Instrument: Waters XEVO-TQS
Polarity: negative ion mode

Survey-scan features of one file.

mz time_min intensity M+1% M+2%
230.622 6.12 2.4e7 - -
230.494 6.12 2.3e7 - -
294.756 6.12 2.3e7 - -
294.948 6.12 2.2e7 - -
295.012 6.12 2.2e7 - -
230.942 6.12 2.0e7 - -
230.366 6.12 2.0e7 - -
231.007 6.12 1.9e7 - -
295.076 6.12 1.9e7 - -
340.519 6.12 1.7e7 - -
340.711 6.12 1.5e7 - -
230.302 6.12 1.5e7 - -
340.903 6.12 1.5e7 - -
340.583 6.12 1.4e7 - -
341.223 6.12 1.3e7 - -
341.287 6.12 1.2e7 - -
353.064 6.12 1.2e7 - -
338.343 6.12 8.5e6 - -
340.455 6.15 2.0e7 - -
340.967 6.15 1.9e7 - -
340.775 6.15 1.8e7 - -
341.031 6.15 1.7e7 - -
340.839 6.15 1.7e7 - -
341.095 6.15 1.5e7 - -
341.159 6.15 1.5e7 - -
340.647 6.15 1.5e7 - -
352.808 6.15 1.1e7 - -
253.600 6.15 9.4e6 - -
366.953 6.15 8.2e6 - -
253.408 6.19 9.1e6 - -
228.446 6.19 7.6e6 - -
228.894 6.22 1.3e7 - -
260.577 6.22 1.0e7 - -
162.521 6.22 5.5e6 - -
366.505 6.25 9.4e6 - -
366.633 6.25 9.2e6 - -
228.510 6.25 8.7e6 - -
269.026 6.25 7.9e6 - -
246.752 6.25 7.3e6 - -
268.833 6.25 7.1e6 - -
268.513 6.25 5.9e6 - -
246.624 6.25 5.9e6 - -
260.449 6.29 9.9e6 - -
366.697 6.29 9.3e6 - -
268.898 6.29 8.9e6 - -
396.204 6.29 8.2e6 - -
397.228 6.29 8.1e6 - -
366.441 6.29 6.7e6 - -
268.706 6.29 6.5e6 - -
162.585 6.29 5.9e6 - -
419.054 6.32 2.4e7 - -
419.118 6.32 2.2e7 - -
419.182 6.32 1.9e7 - -
260.321 6.32 7.9e6 - -
136.535 6.32 7.7e6 - -
268.641 6.32 7.6e6 - -
397.164 6.36 1.0e7 - -
280.802 6.36 9.7e6 - -
280.738 6.39 1.1e7 - -
280.610 6.39 9.8e6 - -
280.546 6.39 9.4e6 - -
280.930 6.39 9.1e6 - -
280.995 6.39 8.5e6 - -
281.058 6.39 8.4e6 - -
281.122 6.39 8.1e6 - -
310.181 6.42 9.3e6 - -
582.907 6.42 7.2e6 - -
262.305 6.42 6.6e6 - -
226.910 6.42 5.7e6 - -
136.279 6.42 5.5e6 - -
831.375 6.42 5.2e6 - -
224.798 6.42 4.6e6 - -
133.015 6.46 1.7e7 - -
586.299 6.46 1.5e7 - -
133.079 6.46 1.3e7 - -
134.295 6.46 1.1e7 - -
134.231 6.46 9.4e6 - -
582.651 6.46 8.4e6 - -
586.619 6.46 8.2e6 - -
136.791 6.46 7.8e6 - -
136.663 6.46 7.4e6 - -
136.215 6.46 7.1e6 - -
582.971 6.46 7.0e6 - -
136.407 6.46 6.7e6 - -
831.247 6.46 5.1e6 - -
585.979 6.49 2.4e7 - -
585.467 6.49 2.4e7 - -
585.403 6.49 2.3e7 - -
585.531 6.49 2.2e7 - -
585.851 6.49 1.9e7 - -
584.507 6.49 1.9e7 - -
585.659 6.49 1.8e7 - -
586.043 6.49 1.8e7 - -
585.723 6.49 1.8e7 - -
585.787 6.49 1.8e7 - -
586.171 6.49 1.7e7 - -
586.235 6.49 1.7e7 - -
586.107 6.49 1.7e7 - -
585.915 6.49 1.5e7 - -
586.363 6.49 1.3e7 - -
